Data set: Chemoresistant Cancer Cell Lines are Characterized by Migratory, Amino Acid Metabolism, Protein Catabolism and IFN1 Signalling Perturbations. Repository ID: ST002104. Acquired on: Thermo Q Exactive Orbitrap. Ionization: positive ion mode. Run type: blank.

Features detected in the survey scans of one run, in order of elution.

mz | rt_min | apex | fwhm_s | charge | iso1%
144.9977 | 24.81 | 3.3e5 | 17 | - | -
190.1076 | 24.81 | 3.0e5 | 153 | - | -
241.1543 | 24.81 | 2.8e5 | 82 | - | -
212.1718 | 24.81 | 2.1e5 | 19 | - | -
349.7659 | 24.81 | 2.0e5 | 15 | - | -
144.1031 | 24.81 | 1.2e5 | 19 | - | -
183.1020 | 24.81 | 1.1e5 | 18 | - | -
344.1464 | 24.81 | 1.1e5 | 6 | - | -
227.1874 | 24.81 | 1.1e5 | 39 | - | -
143.0705 | 24.81 | 1.1e5 | 31 | - | -
220.9253 | 24.81 | 1.0e5 | 33 | - | -
185.1175 | 24.81 | 9.9e4 | 32 | - | -
183.0655 | 24.81 | 9.5e4 | 22 | - | -
167.1063 | 24.81 | 9.4e4 | 49 | - | -
285.1814 | 24.81 | 7.7e4 | 14 | - | -
173.0165 | 24.81 | 7.6e4 | 9 | - | -
140.9714 | 24.81 | 6.0e4 | 13 | - | -
173.0808 | 24.83 | 1.7e5 | 131 | - | -
145.0262 | 24.83 | 1.6e5 | 30 | - | -
220.9477 | 24.83 | 8.8e4 | 30 | - | -
201.1489 | 24.83 | 7.8e4 | 13 | - | -
146.9338 | 24.84 | 8.6e4 | 38 | - | -
621.3176 | 24.86 | 1.9e5 | 12 | - | -
417.7745 | 24.86 | 8.6e4 | 9 | - | -
235.0804 | 24.87 | 2.1e5 | 11 | - | -
130.0498 | 24.87 | 1.7e5 | 27 | - | -
147.0650 | 24.87 | 1.4e5 | 21 | - | -
166.0497 | 24.87 | 9.1e4 | 17 | - | -
197.0168 | 24.89 | 1.6e5 | 18 | - | -
147.0032 | 24.89 | 8.8e4 | 10 | - | -
111.0442 | 24.89 | 7.4e4 | 19 | - | -
217.9163 | 24.89 | 6.8e4 | 10 | - | -
160.0967 | 24.90 | 1.1e5 | 82 | - | -
133.9599 | 24.90 | 1.0e5 | 40 | - | -
90.0551 | 24.90 | 5.9e4 | 20 | - | -
256.1649 | 24.92 | 1.2e5 | 41 | - | -
114.0551 | 24.92 | 7.4e4 | 15 | - | -
121.9706 | 24.92 | 6.7e4 | 31 | - | -
129.0659 | 24.92 | 6.0e4 | 22 | - | -
113.1074 | 24.92 | 5.5e4 | 5 | - | -
88.0753 | 24.94 | 2.6e5 | 7 | - | -
215.1031 | 24.94 | 9.1e4 | 68 | - | -
279.1589 | 24.94 | 8.1e4 | 11 | - | -
218.9504 | 24.95 | 1.5e5 | 99 | - | -
710.0763 | 24.95 | 1.5e5 | 5 | - | -
170.1174 | 24.95 | 1.1e5 | 26 | - | -
158.0815 | 24.95 | 1.1e5 | 92 | - | -
357.2825 | 24.95 | 1.1e5 | 63 | - | -
120.0655 | 24.95 | 9.3e4 | 24 | - | -
111.0554 | 24.95 | 9.1e4 | 29 | - | -
145.0053 | 24.97 | 2.0e5 | 21 | - | -
422.7435 | 24.97 | 8.1e4 | 14 | - | -
189.1125 | 24.97 | 7.6e4 | 18 | - | -
144.9354 | 24.98 | 1.7e5 | 53 | - | -
102.0131 | 24.98 | 9.4e4 | 32 | - | -
331.8130 | 24.98 | 6.8e4 | 11 | - | -
210.5402 | 25.00 | 2.0e5 | 10 | - | -
241.9161 | 25.00 | 9.7e4 | 27 | - | -
146.9997 | 25.00 | 8.9e4 | 13 | - | -
141.0912 | 25.00 | 8.4e4 | 11 | - | -
154.0867 | 25.00 | 6.8e4 | 9 | - | -
164.0920 | 25.02 | 1.2e5 | 108 | - | -
419.2940 | 25.02 | 9.3e4 | 33 | - | -
432.2800 | 25.03 | 1.2e5 | 24 | - | -
349.7657 | 25.03 | 8.6e4 | 8 | - | -
222.9467 | 25.03 | 6.2e4 | 19 | - | -
211.9836 | 25.05 | 1.1e5 | 13 | - | -
155.9905 | 25.05 | 7.2e4 | 15 | - | -
212.2064 | 25.06 | 1.0e5 | 31 | - | -
155.1068 | 25.06 | 9.9e4 | 37 | - | -
188.1757 | 25.06 | 8.9e4 | 10 | - | -
143.9643 | 25.06 | 7.9e4 | 10 | - | -
172.0967 | 25.08 | 1.1e5 | 79 | - | -
275.9206 | 25.08 | 1.0e5 | 19 | - | -
173.1174 | 25.08 | 6.7e4 | 8 | - | -
212.0186 | 25.10 | 1.9e5 | 26 | - | -
198.9063 | 25.10 | 8.4e4 | 10 | - | -
196.1330 | 25.10 | 6.2e4 | 6 | - | -
151.0117 | 25.11 | 9.2e4 | 40 | - | -
183.1019 | 25.11 | 7.7e4 | 15 | - | -
97.9915 | 25.13 | 5.5e5 | 21 | - | -
169.8723 | 25.13 | 7.0e4 | 13 | - | -
221.1168 | 25.14 | 9.7e4 | 22 | - | -
141.1136 | 25.14 | 9.1e4 | 10 | - | -
144.0658 | 25.14 | 7.5e4 | 53 | - | -
417.7744 | 25.16 | 1.0e5 | 29 | - | -
162.9134 | 25.16 | 9.3e4 | 31 | - | -
144.9630 | 25.18 | 2.4e5 | 27 | - | -
710.2193 | 25.19 | 1.1e5 | 9 | - | -
273.9226 | 25.19 | 8.4e4 | 11 | - | -
116.0021 | 25.19 | 7.5e4 | 16 | - | -
317.0411 | 25.19 | 7.3e4 | 12 | - | -
212.0611 | 25.21 | 4.3e5 | 11 | - | -
88.0756 | 25.21 | 2.7e5 | 7 | - | -
246.9463 | 25.21 | 9.3e4 | 23 | - | -
166.0498 | 25.21 | 7.7e4 | 9 | - | -
176.9237 | 25.21 | 6.4e4 | 17 | - | -
119.0858 | 25.21 | 5.8e4 | 10 | - | -
213.6689 | 25.22 | 1.1e5 | 10 | - | -
210.5378 | 25.22 | 1.1e5 | 10 | - | -
